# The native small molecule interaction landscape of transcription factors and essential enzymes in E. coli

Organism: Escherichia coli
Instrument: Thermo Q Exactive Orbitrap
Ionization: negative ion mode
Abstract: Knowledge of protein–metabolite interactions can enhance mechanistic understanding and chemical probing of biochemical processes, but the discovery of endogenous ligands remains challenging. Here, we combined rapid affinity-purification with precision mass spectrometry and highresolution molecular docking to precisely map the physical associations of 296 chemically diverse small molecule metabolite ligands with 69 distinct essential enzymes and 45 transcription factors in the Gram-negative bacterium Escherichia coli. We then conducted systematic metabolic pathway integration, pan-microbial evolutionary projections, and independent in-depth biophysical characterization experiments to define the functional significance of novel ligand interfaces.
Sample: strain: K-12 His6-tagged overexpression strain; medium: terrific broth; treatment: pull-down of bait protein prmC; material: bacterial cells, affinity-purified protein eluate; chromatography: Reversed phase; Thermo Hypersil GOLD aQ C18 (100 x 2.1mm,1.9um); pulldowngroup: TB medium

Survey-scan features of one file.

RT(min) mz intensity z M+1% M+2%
1.07 429.905 2.6e5 - - -
1.07 728.751 2.4e5 - - -
1.07 154.993 2.3e5 - - -
1.07 129.091 2.2e5 - - -
1.07 283.118 2.1e5 - - -
1.07 449.202 1.6e5 - - -
1.09 227.958 5.9e6 - - -
1.09 187.966 4.9e6 - - -
1.09 253.938 3.2e6 - - -
1.09 424.901 2.7e6 - - -
1.09 464.894 2.1e6 - - -
1.09 361.918 1.7e6 - - -
1.09 530.865 1.5e6 - - -
1.09 677.795 1.5e6 - - -
1.09 176.975 1.2e6 - - -
1.09 121.031 1.1e6 - - -
1.09 171.138 1.1e6 - - -
1.09 636.830 7.7e5 - - -
1.09 168.972 6.9e5 - - -
1.09 398.922 6.7e5 - - -
1.09 676.822 6.4e5 - - -
1.09 573.847 6.1e5 - - -
1.09 848.759 5.6e5 - - -
1.09 742.794 5.4e5 - - -
1.09 324.914 5.1e5 - - -
1.09 112.984 5.0e5 - - -
1.09 745.784 5.0e5 - - -
1.09 441.905 4.9e5 - - -
1.09 639.819 4.9e5 - - -
1.09 375.933 4.3e5 - - -
1.09 679.811 4.3e5 - - -
1.09 926.681 3.6e5 - - -
1.09 252.979 3.4e5 - - -
1.09 836.742 3.2e5 - - -
1.09 293.176 3.0e5 - - -
1.09 127.000 2.9e5 - - -
1.09 438.914 2.9e5 - - -
1.09 216.968 2.9e5 - - -
1.09 242.947 2.8e5 - - -
1.09 282.940 2.7e5 - - -
1.09 801.723 2.7e5 - - -
1.09 318.950 2.6e5 - - -
1.09 782.787 2.3e5 - - -
1.09 694.802 2.1e5 - - -
1.09 1065.630 2.0e5 - - -
1.09 785.774 1.9e5 - - -
1.09 880.034 1.8e5 - - -
1.09 622.786 1.7e5 - - -
1.11 359.902 9.9e6 1 4 2
1.11 293.931 9.3e6 1 2 -
1.11 399.895 7.2e6 - - -
1.11 465.866 4.9e6 1 6 -
1.11 505.859 3.8e6 1 7 -
1.11 296.919 3.8e6 - - -
1.11 190.954 3.7e6 - - -
1.11 256.926 2.9e6 - - -
1.11 571.831 2.7e6 - - -
1.11 611.823 2.1e6 - - -
1.11 427.889 1.7e6 - - -
1.11 140.977 1.6e6 - - -
1.11 823.752 1.6e6 - - -
1.11 1003.666 1.6e6 1 18 -
1.11 983.670 1.5e6 1 46 -
1.11 508.848 1.4e6 - - -
1.11 699.772 1.4e6 1 21 -
1.11 717.788 1.4e6 - - -
1.11 783.759 1.3e6 - - -
1.11 1142.615 1.3e6 1 27 -
1.11 838.055 1.3e6 - - -
1.11 752.753 1.3e6 1 21 42
1.11 873.377 1.3e6 - - -
1.11 230.947 1.2e6 - - -
1.11 751.259 1.2e6 1 24 20
1.11 467.882 1.2e6 - - -
1.11 718.273 1.2e6 - - -
1.11 204.970 1.1e6 - - -
1.11 771.256 1.1e6 - - -
1.11 310.935 1.1e6 - - -
1.11 680.784 1.0e6 - - -
1.11 805.735 9.5e5 - - -
1.11 1056.648 9.2e5 1 33 -
1.11 698.277 8.9e5 - - -
1.11 614.813 8.9e5 - - -
1.11 376.906 8.7e5 - - -
1.11 804.241 8.6e5 - - -
1.11 533.854 8.5e5 - - -
1.11 1001.331 8.2e5 - - -
1.11 786.749 7.8e5 - - -
1.11 270.942 7.6e5 - - -
1.11 858.717 7.2e5 - - -
1.11 824.238 7.2e5 - - -
1.11 1120.630 6.9e5 - - -
1.11 593.807 6.8e5 - - -
1.11 1248.580 6.6e5 - - -
1.11 1162.611 6.5e5 - - -
1.11 889.723 6.3e5 - - -
1.11 150.961 6.3e5 - - -
1.11 911.700 6.2e5 - - -
1.11 995.687 6.0e5 - - -
1.11 333.923 6.0e5 - - -
1.11 1195.598 5.8e5 - - -
1.11 1071.973 5.7e5 - - -
1.11 910.205 5.6e5 - - -
1.11 1098.653 5.3e5 - - -
1.11 964.682 5.1e5 - - -
1.11 803.068 4.9e5 - - -
1.11 732.271 4.8e5 - - -
1.11 930.202 4.8e5 - - -
1.11 1035.679 4.7e5 - - -
1.11 963.188 4.6e5 - - -
1.11 1017.664 4.6e5 - - -
1.11 820.717 4.6e5 1 42 -
1.11 898.204 4.4e5 2 78 -
1.11 789.736 4.4e5 3 101 -
1.11 1085.304 4.4e5 - - -
1.11 258.942 4.3e5 - - -
1.11 364.906 4.3e5 - - -
1.11 785.253 4.3e5 - - -
1.11 730.776 4.2e5 - - -
1.11 1354.545 4.1e5 - - -
1.11 522.863 4.1e5 - - -
1.11 1037.155 4.1e5 - - -
1.11 838.390 4.1e5 - - -
1.11 1141.644 4.1e5 - - -
1.11 817.397 4.0e5 - - -
1.11 812.740 4.0e5 - - -
1.11 838.235 3.9e5 - - -
1.11 983.183 3.9e5 - - -
1.11 430.878 3.9e5 - - -
1.11 917.698 3.8e5 1 78 74
1.11 1288.572 3.7e5 - - -
1.11 212.986 3.6e5 - - -
1.11 408.883 3.6e5 - - -
1.11 1177.937 3.6e5 - - -
1.11 1131.626 3.5e5 - - -
1.11 267.951 3.5e5 - - -
1.11 1090.136 3.4e5 2 126 -
1.11 645.295 3.4e5 - - -
1.11 1078.643 3.4e5 - - -
1.11 1016.170 3.4e5 - - -
1.11 271.949 3.3e5 - - -
1.11 851.746 3.3e5 - - -
1.11 1070.646 3.3e5 - - -
1.11 588.834 3.3e5 - - -
1.11 1057.150 3.2e5 2 94 -
1.11 1085.632 3.2e5 - - -
1.11 481.898 3.2e5 - - -
1.11 673.793 3.0e5 - - -
1.11 1036.166 3.0e5 - - -
1.11 1082.658 3.0e5 - - -
1.11 1182.609 3.0e5 - - -
1.11 877.220 2.9e5 - - -
1.11 156.954 2.6e5 - - -
1.11 857.374 2.6e5 - - -
1.11 733.765 2.6e5 - - -
1.11 628.828 2.6e5 - - -
1.11 547.870 2.5e5 - - -
1.11 1072.638 2.5e5 - - -
1.11 536.842 2.5e5 - - -
1.11 1104.633 2.4e5 - - -
1.11 734.794 2.4e5 - - -
1.11 643.796 2.3e5 - - -
1.11 832.740 2.3e5 - - -
1.11 929.717 2.3e5 - - -
1.11 272.958 2.2e5 - - -
1.11 642.807 2.1e5 - - -
1.11 1222.599 2.1e5 - - -
1.11 963.338 2.1e5 - - -
1.11 966.343 2.0e5 3 221 -
1.11 302.931 1.7e5 - - -
1.13 612.796 1.4e7 1 13 -
1.13 824.724 1.1e7 1 14 9
1.13 718.760 9.2e6 1 20 11
1.13 930.688 7.5e6 1 20 10
1.13 546.824 7.3e6 1 7 3
1.13 665.778 6.2e6 1 27 -
1.13 685.774 5.1e6 1 13 -
1.13 122.966 5.0e6 - - -
1.13 632.792 4.7e6 1 11 -
1.13 738.756 4.2e6 1 14 -
1.13 652.788 3.8e6 1 18 38
1.13 771.742 3.6e6 1 36 -
1.13 362.891 3.6e6 - - -
1.13 1036.652 3.5e6 1 24 21
1.13 791.738 2.9e6 1 17 -
1.13 758.752 2.7e6 1 24 28
1.13 844.720 2.6e6 1 19 -
1.13 402.883 2.6e6 - - -
1.13 908.705 2.4e6 1 12 9
1.13 877.706 2.2e6 1 35 -
1.13 166.956 2.2e6 - - -
1.13 802.739 2.1e6 1 17 18
1.13 1014.669 2.1e6 1 16 -
1.13 480.852 2.0e6 - - -
1.13 579.809 2.0e6 1 15 -
1.13 468.854 2.0e6 - - -
1.13 184.967 2.0e6 - - -
1.13 897.703 2.0e6 1 17 -
1.13 950.684 1.7e6 1 21 -
1.13 144.974 1.7e6 - - -
1.13 646.790 1.7e6 1 19 -
1.13 789.403 1.4e6 - - -
1.13 574.819 1.4e6 - - -
1.13 970.679 1.3e6 1 22 36
1.13 860.045 1.3e6 - - -
1.13 767.412 1.1e6 - - -
1.13 864.715 1.1e6 1 27 47
1.13 754.081 1.1e6 - - -
1.13 1116.637 1.0e6 - - -
1.13 1089.634 1.0e6 1 42 -
1.13 895.367 1.0e6 - - -
1.13 683.439 9.3e5 - - -
1.13 732.091 9.1e5 - - -
1.13 966.009 8.6e5 - - -
1.13 666.279 8.4e5 1 35 -
1.13 719.261 8.4e5 1 36 -
1.13 686.275 8.3e5 2 79 -
1.13 772.243 8.0e5 - - -
1.13 944.019 7.5e5 - - -
1.13 739.257 7.3e5 2 83 -
1.13 692.781 6.9e5 - - -
1.13 998.674 6.7e5 - - -
1.13 416.899 6.6e5 - - -
1.13 696.775 6.5e5 - - -
1.13 1109.630 5.9e5 - - -
1.13 707.768 5.9e5 - - -
1.13 845.220 5.9e5 2 82 -
1.13 560.315 5.6e5 - - -
1.13 813.732 5.4e5 - - -
1.13 749.761 5.1e5 - - -
1.13 482.871 5.0e5 - - -
1.13 825.059 5.0e5 3 89 -
1.13 825.225 4.7e5 - - -
1.13 895.699 4.7e5 3 117 -
1.13 1144.631 4.7e5 - - -
1.13 1049.983 4.7e5 - - -
1.13 706.778 4.6e5 - - -
1.13 979.667 4.4e5 - - -
1.13 860.379 4.4e5 3 106 -
1.13 892.709 4.4e5 - - -
1.13 853.703 4.0e5 1 53 -
1.13 754.416 4.0e5 3 136 -
1.13 1107.294 3.9e5 - - -
1.13 984.171 3.9e5 2 182 -
1.13 1076.644 3.9e5 - - -
1.13 931.189 3.8e5 - - -
1.13 1213.259 3.7e5 - - -
1.13 855.724 3.6e5 - - -
1.13 244.962 3.6e5 - - -
1.13 931.022 3.5e5 3 103 -
1.13 1143.120 3.5e5 2 103 -
1.13 1226.593 3.3e5 - - -
1.13 705.770 3.2e5 - - -
1.13 580.311 3.2e5 2 95 -
1.13 647.291 3.1e5 2 102 -
1.13 874.045 3.1e5 - - -
1.13 833.743 3.1e5 - - -
1.13 726.776 3.1e5 - - -
1.13 944.687 3.1e5 - - -
1.13 779.759 3.0e5 - - -
1.13 879.364 3.0e5 - - -
1.13 951.185 2.8e5 2 122 -
1.13 567.829 2.8e5 - - -
1.13 822.054 2.8e5 - - -
1.13 909.033 2.7e5 - - -
1.13 794.745 2.7e5 - - -
1.13 620.811 2.6e5 - - -
1.13 886.723 2.6e5 - - -
1.13 246.942 2.6e5 - - -
1.13 803.401 2.6e5 - - -
1.13 1191.269 2.6e5 - - -
1.13 1250.594 2.5e5 - - -
1.13 1268.575 2.5e5 - - -
1.13 844.042 2.5e5 - - -
1.13 959.666 2.5e5 - - -
1.13 1010.672 2.5e5 - - -
1.13 336.911 2.4e5 - - -
1.13 674.797 2.4e5 - - -
1.13 800.764 2.3e5 - - -
1.13 128.979 2.3e5 - - -
1.13 470.871 2.3e5 - - -
1.13 992.688 2.3e5 - - -
1.13 378.922 2.2e5 - - -
1.13 134.972 2.2e5 - - -
1.13 626.810 2.1e5 - - -
1.13 847.725 2.1e5 - - -
1.13 778.748 1.8e5 - - -
1.15 400.867 2.8e7 1 5 1
1.15 334.896 2.3e7 1 3 1
1.15 228.931 2.0e7 1 3 1
1.15 162.959 1.8e7 1 2 1
1.15 268.924 1.1e7 1 2 -
1.15 367.881 1.0e7 1 5 -
1.15 440.860 9.6e6 1 5 2
1.15 294.903 7.7e6 1 4 -
1.15 347.885 7.7e6 1 3 -
1.15 506.831 7.0e6 1 7 -
1.15 188.938 4.9e6 - - -
1.15 559.813 3.7e6 1 32 -
1.15 312.914 2.2e6 - - -
1.15 453.849 1.5e6 - - -
1.15 202.952 1.4e6 - - -
1.15 526.828 1.1e6 - - -
1.15 401.369 1.1e6 - - -
1.15 613.297 9.4e5 - - -
1.15 314.899 9.1e5 - - -
1.15 368.383 9.0e5 2 57 -
1.15 641.775 8.9e5 1 29 -
1.15 633.293 8.6e5 2 62 -
1.15 694.757 7.8e5 - - -
1.15 484.849 7.8e5 - - -
1.15 661.771 7.6e5 1 32 -
1.15 348.387 6.9e5 2 37 -
1.15 979.340 6.9e5 - - -
1.15 767.735 6.8e5 1 44 -
1.15 747.739 6.7e5 1 43 -
1.15 714.753 6.6e5 1 40 -
1.15 873.705 6.5e5 - - -
1.15 792.238 5.8e5 2 83 -
1.15 800.722 5.4e5 - - -
1.15 608.788 5.3e5 - - -
1.15 878.207 5.1e5 2 149 -
1.15 601.805 5.0e5 - - -
1.15 387.878 4.8e5 - - -
1.15 354.892 4.2e5 - - -
1.15 588.793 3.8e5 - - -
1.15 590.814 3.7e5 - - -
1.15 808.720 3.5e5 - - -
1.15 1004.168 3.4e5 2 79 -
1.15 1001.663 3.4e5 3 91 -
1.15 683.771 3.3e5 - - -
1.15 906.685 3.3e5 - - -
1.15 811.731 2.6e5 3 117 -
1.15 119.052 2.6e5 - - -
1.15 780.761 2.5e5 - - -
1.15 1032.645 2.3e5 - - -
1.15 914.685 2.0e5 - - -
1.15 586.816 1.8e5 - - -
1.17 555.806 7.1e5 - - -
1.17 381.879 2.4e5 - - -
1.19 206.949 1.7e6 - - -
1.19 277.924 3.7e5 - - -
1.19 343.896 3.3e5 - - -
1.21 436.844 2.9e5 - - -
1.21 171.959 2.4e5 - - -
1.21 293.919 1.9e5 - - -
1.21 237.931 1.7e5 - - -
1.21 482.829 1.6e5 - - -
1.21 460.823 1.6e5 - - -
1.23 396.861 4.6e5 - - -
1.23 272.921 4.1e5 - - -
1.23 449.843 3.0e5 - - -
1.23 370.872 2.8e5 - - -
1.23 264.908 2.3e5 - - -
1.23 304.900 1.9e5 - - -
1.23 182.922 1.7e5 - - -
1.23 966.667 1.7e5 - - -
1.25 134.893 5.9e6 - - -
1.25 165.040 1.3e6 - - -
1.25 135.893 6.9e5 - - -
1.25 376.864 3.2e5 - - -
1.25 149.008 3.1e5 - - -
1.25 132.899 2.9e5 - - -
1.25 137.890 2.1e5 - - -
1.26 136.890 1.8e6 - - -
1.26 227.947 2.1e5 - - -
1.26 211.952 1.8e5 - - -
1.32 224.915 2.8e5 - - -
1.34 158.943 1.8e5 - - -
1.48 200.092 2.0e5 - - -
1.48 231.087 1.5e5 - - -
1.50 156.029 1.8e5 - - -
1.61 130.050 2.8e5 - - -
1.90 244.905 5.5e5 - - -
1.90 204.912 3.9e5 - - -
1.90 350.870 2.6e5 - - -
1.92 178.933 3.5e5 - - -
1.92 310.877 2.8e5 - - -
1.92 416.841 2.3e5 - - -
2.00 138.940 1.5e5 - - -
3.39 198.040 2.6e5 1 7 -
3.50 170.081 5.9e5 1 9 -
3.50 277.129 3.0e5 1 13 -
3.50 126.091 2.4e5 1 8 -
3.50 168.029 1.6e5 - - -
3.61 152.034 2.8e5 1 10 -
3.71 228.123 3.4e5 1 11 -
3.86 335.171 1.5e5 1 15 -
4.05 184.097 6.6e5 1 10 -
4.05 140.107 2.2e5 1 8 -
4.22 243.160 2.0e5 1 13 -
5.18 194.905 4.8e6 - - -
5.18 195.905 7.9e5 - - -
5.18 133.068 3.0e5 - - -
5.18 192.910 2.5e5 - - -
5.18 216.853 2.4e5 - - -
5.18 196.902 1.9e5 - - -
5.20 242.176 1.1e6 1 14 -
5.27 119.052 2.2e5 - - -
5.31 133.068 4.2e5 1 5 -
